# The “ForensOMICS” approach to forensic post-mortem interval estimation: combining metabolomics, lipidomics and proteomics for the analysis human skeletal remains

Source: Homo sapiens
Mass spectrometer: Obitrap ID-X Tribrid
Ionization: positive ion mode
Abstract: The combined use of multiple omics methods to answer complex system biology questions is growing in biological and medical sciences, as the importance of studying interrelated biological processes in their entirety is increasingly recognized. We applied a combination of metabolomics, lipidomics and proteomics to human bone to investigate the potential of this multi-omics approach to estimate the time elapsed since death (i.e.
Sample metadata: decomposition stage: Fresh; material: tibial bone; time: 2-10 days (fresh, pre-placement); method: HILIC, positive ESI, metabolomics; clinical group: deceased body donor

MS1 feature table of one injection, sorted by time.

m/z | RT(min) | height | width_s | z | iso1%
771.049 | 8.83 | 7.1e4 | 3 | - | -
338.179 | 8.83 | 7.0e4 | 3 | - | -
800.056 | 8.83 | 6.9e4 | 2 | - | -
753.470 | 8.83 | 6.9e4 | 3 | 2 | 92
577.742 | 8.83 | 6.8e4 | 4 | - | -
491.373 | 8.83 | 6.8e4 | 2 | - | -
220.934 | 8.83 | 6.7e4 | 8 | - | -
563.067 | 8.83 | 6.6e4 | 3 | - | -
816.639 | 8.83 | 6.6e4 | 2 | - | -
240.180 | 8.83 | 6.6e4 | 3 | - | -
687.932 | 8.83 | 6.5e4 | 3 | - | -
902.124 | 8.83 | 6.4e4 | 3 | - | -
594.444 | 8.83 | 6.1e4 | 3 | - | -
259.176 | 8.83 | 6.1e4 | 5 | - | -
295.212 | 8.83 | 6.1e4 | 2 | - | -
523.334 | 8.83 | 5.9e4 | 3 | - | -
526.430 | 8.83 | 5.8e4 | 3 | - | -
387.223 | 8.83 | 5.7e4 | 3 | - | -
857.596 | 8.83 | 5.7e4 | 3 | - | -
474.291 | 8.83 | 5.6e4 | 3 | - | -
478.974 | 8.83 | 5.6e4 | 2 | 3 | 82
599.378 | 8.83 | 5.5e4 | 11 | - | -
555.351 | 8.83 | 5.1e4 | 3 | - | -
964.711 | 8.83 | 5.0e4 | 3 | - | -
228.145 | 8.84 | 1.0e5 | 4 | - | -
272.160 | 8.87 | 1.4e5 | 4 | - | -
223.107 | 8.87 | 8.6e4 | 6 | - | -
157.097 | 8.88 | 1.3e5 | 4 | - | -
117.138 | 8.89 | 1.5e5 | 16 | - | -
279.142 | 8.89 | 1.2e5 | 7 | - | -
281.904 | 8.90 | 2.1e5 | 3 | - | -
349.891 | 8.90 | 1.1e5 | 3 | - | -
306.893 | 8.90 | 7.5e4 | 6 | - | -
421.856 | 8.90 | 5.7e4 | 2 | - | -
417.879 | 8.91 | 1.1e5 | 5 | - | -
216.922 | 8.91 | 1.1e5 | 9 | - | -
420.884 | 8.91 | 9.1e4 | 3 | - | -
488.871 | 8.91 | 8.5e4 | 3 | - | -
556.858 | 8.91 | 7.1e4 | 3 | - | -
352.897 | 8.91 | 5.5e4 | 4 | - | -
402.234 | 8.91 | 5.0e4 | 3 | - | -
126.055 | 8.92 | 1.9e5 | 3 | - | -
621.840 | 8.92 | 1.2e5 | 3 | - | -
553.852 | 8.92 | 1.1e5 | 3 | - | -
624.845 | 8.92 | 1.0e5 | 2 | - | -
689.827 | 8.92 | 8.6e4 | 3 | - | -
608.875 | 8.92 | 8.3e4 | 3 | - | -
692.833 | 8.92 | 7.7e4 | 3 | - | -
760.820 | 8.92 | 6.2e4 | 3 | - | -
825.801 | 8.92 | 5.4e4 | 3 | - | -
485.866 | 8.92 | 5.3e4 | 3 | - | -
964.782 | 8.92 | 5.3e4 | 2 | - | -
299.182 | 8.94 | 3.8e5 | 6 | 1 | 13
173.462 | 8.94 | 1.3e5 | 5 | - | -
309.152 | 8.95 | 3.0e5 | 5 | 1 | 10
287.182 | 8.95 | 1.7e5 | 5 | - | -
477.242 | 8.95 | 1.6e5 | 5 | - | -
131.081 | 8.95 | 1.3e5 | 4 | - | -
393.209 | 8.95 | 1.3e5 | 8 | - | -
205.069 | 8.95 | 1.2e5 | 3 | - | -
349.183 | 8.95 | 1.1e5 | 9 | - | -
435.232 | 8.95 | 1.1e5 | 3 | - | -
437.235 | 8.95 | 1.1e5 | 10 | - | -
481.261 | 8.95 | 1.0e5 | 7 | 1 | 30
376.195 | 8.95 | 9.5e4 | 4 | - | -
226.166 | 8.95 | 6.2e4 | 4 | - | -
569.312 | 8.95 | 5.9e4 | 6 | - | -
370.219 | 8.95 | 5.5e4 | 4 | - | -
873.331 | 8.96 | 1.8e5 | 5 | 1 | 15
736.855 | 8.97 | 2.8e5 | 5 | 1 | 14
907.324 | 8.97 | 2.5e5 | 5 | 2 | 93
975.312 | 8.97 | 2.1e5 | 5 | 2 | 104
126.054 | 8.97 | 2.0e5 | 3 | - | -
941.318 | 8.97 | 1.9e5 | 5 | 2 | 63
839.337 | 8.97 | 1.8e5 | 5 | 2 | 128
805.343 | 8.97 | 1.7e5 | 5 | 1 | 15
771.350 | 8.97 | 1.1e5 | 5 | - | -
489.206 | 8.97 | 1.0e5 | 4 | - | -
668.868 | 8.97 | 6.9e4 | 4 | - | -
447.232 | 8.97 | 6.7e4 | 4 | - | -
173.459 | 8.97 | 1.3e5 | 3 | - | -
324.163 | 8.97 | 9.1e4 | 4 | - | -
737.357 | 8.97 | 7.7e4 | 4 | 2 | 52
489.242 | 8.98 | 1.6e5 | 4 | - | -
357.153 | 8.98 | 1.3e5 | 3 | - | -
305.156 | 8.98 | 1.2e5 | 7 | 1 | 13
518.268 | 8.98 | 1.1e5 | 4 | - | -
688.300 | 8.98 | 6.6e4 | 3 | - | -
167.079 | 8.99 | 2.0e5 | 6 | - | -
265.126 | 8.99 | 1.2e5 | 2 | - | -
217.104 | 8.99 | 1.2e5 | 8 | - | -
380.190 | 8.99 | 1.2e5 | 3 | - | -
173.078 | 8.99 | 1.2e5 | 6 | - | -
299.218 | 8.99 | 1.1e5 | 2 | - | -
188.139 | 8.99 | 1.0e5 | 2 | - | -
525.286 | 8.99 | 9.9e4 | 6 | - | -
140.068 | 8.99 | 9.5e4 | 5 | - | -
261.130 | 8.99 | 9.4e4 | 9 | - | -
492.253 | 8.99 | 8.5e4 | 2 | - | -
161.103 | 8.99 | 8.4e4 | 3 | - | -
441.296 | 8.99 | 8.1e4 | 2 | - | -
364.195 | 8.99 | 8.0e4 | 3 | - | -
465.245 | 8.99 | 7.7e4 | 4 | - | -
236.100 | 8.99 | 7.6e4 | 2 | - | -
449.211 | 8.99 | 7.0e4 | 5 | - | -
273.095 | 8.99 | 6.8e4 | 3 | - | -
272.171 | 8.99 | 6.8e4 | 3 | - | -
463.190 | 8.99 | 6.7e4 | 3 | - | -
613.338 | 8.99 | 6.2e4 | 6 | - | -
333.152 | 8.99 | 5.9e4 | 2 | - | -
328.197 | 8.99 | 5.7e4 | 6 | - | -
478.245 | 8.99 | 5.1e4 | 4 | - | -
553.852 | 9.03 | 8.7e4 | 6 | - | -
621.840 | 9.03 | 7.5e4 | 5 | 1 | 19
757.814 | 9.03 | 7.2e4 | 6 | - | -
162.050 | 9.04 | 1.3e5 | 5 | - | -
313.197 | 9.04 | 8.9e4 | 5 | - | -
440.249 | 9.04 | 7.4e4 | 5 | - | -
314.134 | 9.04 | 7.3e4 | 9 | - | -
298.024 | 9.04 | 7.1e4 | 4 | - | -
272.160 | 9.05 | 5.2e4 | 5 | - | -
126.054 | 9.06 | 1.9e5 | 5 | - | -
281.904 | 9.06 | 1.8e5 | 9 | - | -
463.190 | 9.06 | 7.4e4 | 4 | - | -
349.891 | 9.07 | 1.1e5 | 10 | - | -
306.894 | 9.07 | 7.1e4 | 7 | - | -
323.168 | 9.09 | 1.7e5 | 5 | - | -
623.451 | 9.09 | 1.3e5 | 10 | - | -
711.503 | 9.09 | 1.0e5 | 9 | - | -
141.065 | 9.09 | 9.2e4 | 3 | - | -
682.496 | 9.09 | 8.7e4 | 2 | - | -
301.186 | 9.09 | 8.3e4 | 6 | - | -
158.092 | 9.09 | 7.5e4 | 4 | - | -
333.152 | 9.09 | 7.0e4 | 5 | - | -
814.072 | 9.09 | 6.5e4 | 12 | 2 | 59
589.306 | 9.09 | 6.2e4 | 6 | - | -
522.999 | 9.09 | 5.6e4 | 2 | - | -
835.583 | 9.09 | 5.4e4 | 7 | - | -
299.218 | 9.09 | 5.3e4 | 5 | - | -
352.977 | 9.09 | 5.1e4 | 5 | - | -
734.519 | 9.09 | 5.1e4 | 3 | - | -
429.245 | 9.09 | 5.0e4 | 6 | - | -
133.133 | 9.10 | 2.2e5 | 6 | - | -
451.227 | 9.13 | 1.0e5 | 6 | 1 | 25
830.375 | 9.13 | 6.2e4 | 3 | 1 | 41
126.054 | 9.14 | 2.2e5 | 4 | - | -
186.221 | 9.14 | 7.8e4 | 42 | - | -
421.216 | 9.14 | 7.4e4 | 7 | - | -
372.944 | 9.14 | 4.9e4 | 6 | - | -
117.138 | 9.15 | 2.5e5 | 10 | - | -
173.462 | 9.15 | 1.5e5 | 5 | - | -
296.008 | 9.15 | 1.2e5 | 5 | - | -
350.962 | 9.15 | 9.4e4 | 6 | - | -
260.992 | 9.15 | 7.5e4 | 5 | - | -
239.111 | 9.15 | 4.9e4 | 4 | - | -
160.034 | 9.16 | 3.2e5 | 5 | - | -
273.166 | 9.17 | 3.6e5 | 4 | 1 | 10
492.253 | 9.17 | 1.3e5 | 5 | - | -
518.268 | 9.17 | 8.5e4 | 5 | - | -
364.195 | 9.17 | 7.1e4 | 5 | - | -
392.190 | 9.18 | 3.5e5 | 4 | 1 | 18
243.144 | 9.18 | 3.4e5 | 3 | 1 | 7
182.089 | 9.18 | 2.4e5 | 4 | - | -
426.198 | 9.18 | 2.3e5 | 4 | 1 | 25
293.157 | 9.18 | 1.8e5 | 5 | - | -
279.133 | 9.18 | 1.6e5 | 5 | 1 | 16
370.208 | 9.18 | 1.6e5 | 4 | - | -
520.284 | 9.18 | 1.5e5 | 3 | 1 | 29
380.190 | 9.18 | 1.4e5 | 3 | 1 | 20
271.176 | 9.18 | 1.3e5 | 4 | - | -
281.100 | 9.18 | 9.3e4 | 3 | - | -
350.179 | 9.18 | 9.2e4 | 5 | - | -
420.221 | 9.18 | 8.8e4 | 5 | - | -
712.004 | 9.18 | 8.6e4 | 2 | - | -
335.168 | 9.18 | 7.2e4 | 6 | - | -
336.163 | 9.18 | 7.1e4 | 5 | - | -
759.337 | 9.18 | 6.7e4 | 2 | - | -
398.287 | 9.18 | 5.7e4 | 3 | - | -
160.107 | 9.18 | 5.6e4 | 5 | - | -
465.242 | 9.18 | 5.5e4 | 5 | - | -
398.239 | 9.18 | 5.3e4 | 6 | - | -
358.208 | 9.18 | 5.1e4 | 4 | - | -
498.302 | 9.19 | 6.3e4 | 5 | - | -
504.253 | 9.20 | 5.7e4 | 5 | - | -
126.054 | 9.22 | 1.7e5 | 2 | - | -
343.197 | 9.22 | 1.1e5 | 6 | - | -
362.019 | 9.22 | 6.1e4 | 5 | - | -
182.081 | 9.23 | 1.3e5 | 5 | 1 | 11
369.213 | 9.23 | 1.1e5 | 7 | - | -
226.044 | 9.24 | 8.5e4 | 5 | - | -
324.163 | 9.24 | 6.1e4 | 4 | - | -
400.218 | 9.25 | 5.4e4 | 5 | - | -
231.144 | 9.26 | 1.1e5 | 4 | - | -
126.054 | 9.27 | 2.4e5 | 4 | - | -
117.138 | 9.27 | 1.7e5 | 9 | - | -
242.149 | 9.27 | 1.2e5 | 4 | - | -
217.154 | 9.27 | 8.1e4 | 4 | - | -
433.216 | 9.28 | 7.2e4 | 4 | - | -
340.197 | 9.29 | 1.8e5 | 5 | 1 | 18
362.179 | 9.29 | 1.6e5 | 5 | 1 | 19
130.159 | 9.32 | 3.2e5 | 55 | - | -
187.107 | 9.32 | 3.0e5 | 4 | 1 | 8
306.893 | 9.32 | 8.5e4 | 12 | - | -
173.459 | 9.33 | 7.8e4 | 7 | - | -
245.149 | 9.35 | 1.8e5 | 7 | - | -
143.081 | 9.37 | 7.8e4 | 8 | - | -
513.229 | 9.37 | 7.6e4 | 4 | 1 | 23
167.154 | 9.37 | 5.9e4 | 24 | - | -
497.271 | 9.38 | 8.8e4 | 7 | - | -
129.102 | 9.38 | 7.6e4 | 7 | - | -
169.169 | 9.38 | 5.6e4 | 28 | - | -
214.129 | 9.39 | 1.7e5 | 4 | - | -
362.926 | 9.39 | 9.7e4 | 7 | - | -
498.900 | 9.39 | 5.9e4 | 7 | - | -
265.126 | 9.40 | 1.8e5 | 5 | 1 | 9
243.144 | 9.40 | 1.5e5 | 4 | 1 | 10
430.913 | 9.40 | 1.1e5 | 8 | - | -
529.297 | 9.40 | 8.0e4 | 4 | - | -
539.244 | 9.40 | 7.0e4 | 7 | - | -
238.115 | 9.40 | 5.4e4 | 6 | - | -
126.055 | 9.41 | 2.1e5 | 5 | - | -
442.192 | 9.41 | 1.7e5 | 4 | 1 | 21
329.181 | 9.41 | 7.8e4 | 4 | - | -
301.234 | 9.42 | 1.5e5 | 6 | - | -
472.275 | 9.42 | 5.7e4 | 5 | - | -
335.218 | 9.44 | 7.8e4 | 6 | - | -
305.960 | 9.45 | 2.4e5 | 5 | - | -
174.123 | 9.45 | 1.4e5 | 4 | - | -
194.089 | 9.45 | 1.2e5 | 4 | - | -
237.972 | 9.45 | 1.2e5 | 5 | - | -
228.134 | 9.45 | 1.2e5 | 4 | - | -
350.179 | 9.45 | 9.7e4 | 3 | - | -
139.122 | 9.45 | 7.6e4 | 41 | - | -
245.160 | 9.45 | 7.6e4 | 5 | - | -
373.948 | 9.45 | 7.5e4 | 5 | - | -
172.107 | 9.45 | 7.4e4 | 5 | - | -
314.907 | 9.45 | 5.5e4 | 5 | - | -
244.212 | 9.45 | 5.1e4 | 5 | - | -
520.943 | 9.45 | 4.9e4 | 3 | - | -
148.003 | 9.46 | 2.0e5 | 4 | - | -
316.981 | 9.46 | 1.6e5 | 3 | - | -
356.203 | 9.46 | 9.5e4 | 7 | - | -
267.142 | 9.46 | 9.4e4 | 4 | - | -
384.969 | 9.46 | 9.1e4 | 3 | - | -
452.956 | 9.46 | 5.9e4 | 3 | - | -
295.000 | 9.46 | 5.0e4 | 3 | - | -
286.186 | 9.47 | 2.0e5 | 5 | - | -
173.461 | 9.47 | 7.0e4 | 3 | - | -
400.218 | 9.47 | 6.5e4 | 6 | 1 | 19
441.935 | 9.48 | 5.7e4 | 5 | - | -
366.174 | 9.48 | 5.5e4 | 4 | - | -
242.149 | 9.48 | 5.4e4 | 4 | - | -
509.921 | 9.48 | 5.3e4 | 6 | - | -
542.291 | 9.49 | 6.2e4 | 3 | - | -
335.168 | 9.50 | 1.5e5 | 5 | - | -
272.160 | 9.50 | 1.1e5 | 5 | 1 | 18
471.255 | 9.50 | 6.8e4 | 3 | - | -
522.263 | 9.50 | 6.8e4 | 5 | - | -
416.285 | 9.50 | 6.1e4 | 6 | - | -
483.219 | 9.50 | 5.2e4 | 5 | - | -
371.240 | 9.50 | 5.1e4 | 5 | - | -
246.144 | 9.51 | 6.2e4 | 4 | - | -
175.107 | 9.52 | 5.3e4 | 4 | - | -
313.186 | 9.52 | 5.2e4 | 5 | - | -
336.163 | 9.53 | 1.6e5 | 4 | 1 | 12
430.913 | 9.53 | 1.6e5 | 9 | - | -
362.926 | 9.53 | 1.5e5 | 9 | - | -
498.900 | 9.53 | 9.5e4 | 9 | - | -
314.181 | 9.53 | 9.1e4 | 4 | - | -
294.938 | 9.53 | 7.3e4 | 17 | - | -
566.887 | 9.53 | 7.1e4 | 8 | - | -
126.054 | 9.54 | 2.4e5 | 7 | - | -
165.063 | 9.54 | 6.2e4 | 3 | - | -
205.118 | 9.55 | 1.4e5 | 4 | - | -
236.148 | 9.55 | 6.7e4 | 5 | - | -
125.986 | 9.58 | 1.1e5 | 9 | - | -
417.879 | 9.58 | 8.3e4 | 14 | - | -
424.896 | 9.58 | 7.2e4 | 16 | - | -
534.805 | 9.58 | 5.2e4 | 4 | - | -
421.856 | 9.58 | 5.1e4 | 14 | - | -
288.921 | 9.60 | 2.2e5 | 18 | - | -
158.964 | 9.60 | 1.9e5 | 15 | - | -
349.891 | 9.60 | 1.3e5 | 15 | - | -
216.922 | 9.60 | 8.6e4 | 17 | - | -
356.909 | 9.60 | 6.6e4 | 17 | - | -
173.459 | 9.60 | 5.8e4 | 7 | - | -
553.852 | 9.60 | 5.0e4 | 8 | - | -
265.126 | 9.62 | 2.9e5 | 4 | 1 | 12
243.144 | 9.62 | 8.1e4 | 7 | - | -
168.074 | 9.62 | 6.9e4 | 5 | - | -
125.986 | 9.63 | 1.5e5 | 4 | - | -
397.219 | 9.66 | 6.6e4 | 5 | - | -
399.235 | 9.66 | 6.5e4 | 5 | - | -
419.201 | 9.66 | 6.3e4 | 5 | - | -
651.308 | 9.66 | 5.7e4 | 6 | 1 | 50
126.054 | 9.68 | 3.3e5 | 13 | - | -
353.868 | 9.68 | 4.9e4 | 18 | - | -
356.192 | 9.71 | 1.5e5 | 4 | 1 | 16
378.174 | 9.71 | 6.9e4 | 6 | - | -
355.197 | 9.71 | 5.8e4 | 5 | - | -
182.089 | 9.71 | 5.7e4 | 4 | - | -
223.191 | 9.72 | 1.3e5 | 4 | 1 | 14
112.099 | 9.72 | 1.2e5 | 4 | - | -
328.197 | 9.72 | 6.1e4 | 6 | - | -
396.224 | 9.76 | 1.4e5 | 5 | 1 | 19
615.453 | 9.76 | 2.6e5 | 16 | - | -
704.007 | 9.76 | 1.8e5 | 23 | - | -
239.111 | 9.76 | 1.0e5 | 4 | - | -
689.992 | 9.76 | 9.4e4 | 9 | - | -
259.150 | 9.76 | 8.9e4 | 6 | - | -
336.163 | 9.76 | 6.7e4 | 4 | - | -
748.534 | 9.76 | 6.6e4 | 21 | - | -
270.144 | 9.76 | 5.4e4 | 4 | - | -
561.273 | 9.76 | 4.9e4 | 6 | - | -
350.179 | 9.77 | 1.0e5 | 4 | - | -
407.201 | 9.78 | 1.1e5 | 5 | 1 | 14
366.175 | 9.78 | 8.7e4 | 5 | - | -
534.263 | 9.78 | 7.7e4 | 5 | - | -
136.048 | 9.79 | 4.0e5 | 4 | - | -
312.015 | 9.79 | 1.3e5 | 6 | - | -
329.091 | 9.79 | 1.3e5 | 3 | - | -
307.109 | 9.79 | 1.2e5 | 3 | - | -
133.073 | 9.79 | 1.1e5 | 3 | - | -
298.980 | 9.79 | 9.7e4 | 4 | - | -
114.066 | 9.79 | 9.5e4 | 5 | - | -
244.027 | 9.79 | 8.8e4 | 5 | - | -
397.079 | 9.79 | 6.3e4 | 3 | - | -
258.988 | 9.79 | 5.0e4 | 4 | - | -
490.238 | 9.81 | 1.2e5 | 5 | 1 | 29
307.137 | 9.82 | 2.8e5 | 4 | 1 | 13
244.128 | 9.82 | 2.1e5 | 4 | - | -
210.084 | 9.82 | 1.1e5 | 4 | - | -
188.102 | 9.82 | 9.3e4 | 4 | - | -
468.256 | 9.82 | 5.3e4 | 5 | - | -
341.181 | 9.83 | 2.1e5 | 5 | 1 | 14
285.155 | 9.83 | 2.1e5 | 5 | 1 | 13
322.148 | 9.83 | 1.6e5 | 3 | - | -
132.080 | 9.83 | 1.4e5 | 3 | - | -
799.555 | 9.83 | 5.7e4 | 2 | - | -
295.137 | 9.83 | 5.0e4 | 7 | - | -
300.166 | 9.84 | 9.2e4 | 5 | - | -
216.922 | 9.85 | 5.0e4 | 10 | - | -
362.926 | 9.86 | 5.8e4 | 8 | - | -
430.913 | 9.86 | 5.3e4 | 8 | - | -
659.479 | 9.87 | 2.2e5 | 58 | 2 | 76
725.519 | 9.87 | 2.0e5 | 65 | 2 | 77
681.994 | 9.87 | 1.7e5 | 17 | - | -
747.532 | 9.87 | 1.6e5 | 19 | - | -
549.414 | 9.87 | 1.5e5 | 18 | 1 | 28
615.955 | 9.87 | 1.4e5 | 61 | 2 | 58
489.242 | 9.87 | 1.4e5 | 3 | - | -
770.046 | 9.87 | 1.3e5 | 21 | - | -
527.401 | 9.87 | 1.2e5 | 18 | 2 | 71
645.464 | 9.87 | 1.1e5 | 17 | - | -
791.558 | 9.87 | 1.0e5 | 15 | 2 | 95
755.529 | 9.87 | 1.0e5 | 9 | - | -
571.929 | 9.87 | 1.0e5 | 13 | - | -
608.384 | 9.87 | 9.7e4 | 14 | - | -
315.165 | 9.87 | 9.7e4 | 4 | - | -
623.952 | 9.87 | 8.1e4 | 18 | 2 | 51
813.570 | 9.87 | 7.8e4 | 10 | 1 | 62
557.913 | 9.87 | 7.7e4 | 6 | - | -
513.386 | 9.87 | 7.4e4 | 5 | - | -
667.979 | 9.87 | 7.4e4 | 10 | - | -
392.190 | 9.87 | 6.9e4 | 2 | - | -
734.018 | 9.87 | 6.2e4 | 15 | 2 | 68
665.918 | 9.87 | 6.0e4 | 2 | - | -
535.258 | 9.87 | 5.8e4 | 4 | - | -
599.378 | 9.87 | 5.6e4 | 3 | - | -
441.245 | 9.87 | 5.1e4 | 6 | - | -
643.906 | 9.87 | 5.0e4 | 2 | - | -
637.466 | 9.88 | 1.8e5 | 49 | 2 | 90
198.087 | 9.88 | 1.1e5 | 3 | - | -
467.260 | 9.88 | 8.3e4 | 3 | - | -
173.461 | 9.88 | 7.9e4 | 4 | - | -
239.111 | 9.88 | 7.5e4 | 4 | - | -
704.509 | 9.88 | 6.0e4 | 26 | 2 | 68
836.084 | 9.88 | 5.4e4 | 3 | 2 | 75
158.964 | 9.91 | 1.1e5 | 10 | - | -
356.909 | 9.91 | 5.7e4 | 8 | - | -
299.170 | 9.92 | 6.3e4 | 6 | - | -
174.459 | 9.93 | 9.2e4 | 9 | 3 | 43
168.074 | 9.98 | 2.7e5 | 4 | - | -
321.152 | 9.98 | 6.3e4 | 5 | - | -
253.126 | 9.99 | 2.4e5 | 3 | - | -
437.211 | 9.99 | 1.3e5 | 3 | - | -
307.137 | 9.99 | 1.3e5 | 3 | - | -
324.163 | 9.99 | 1.3e5 | 4 | - | -
287.218 | 9.99 | 1.3e5 | 3 | - | -
254.110 | 9.99 | 1.1e5 | 3 | - | -
464.222 | 9.99 | 8.8e4 | 3 | 1 | 23
453.245 | 9.99 | 8.8e4 | 6 | 1 | 30
532.248 | 9.99 | 7.4e4 | 4 | - | -
356.192 | 9.99 | 6.4e4 | 4 | - | -
134.018 | 9.99 | 5.4e4 | 4 | - | -
366.174 | 9.99 | 5.1e4 | 6 | - | -
549.275 | 9.99 | 4.9e4 | 4 | - | -
189.123 | 9.99 | 1.9e5 | 6 | 1 | 11
393.185 | 9.99 | 1.8e5 | 3 | - | -
475.227 | 9.99 | 1.5e5 | 3 | - | -
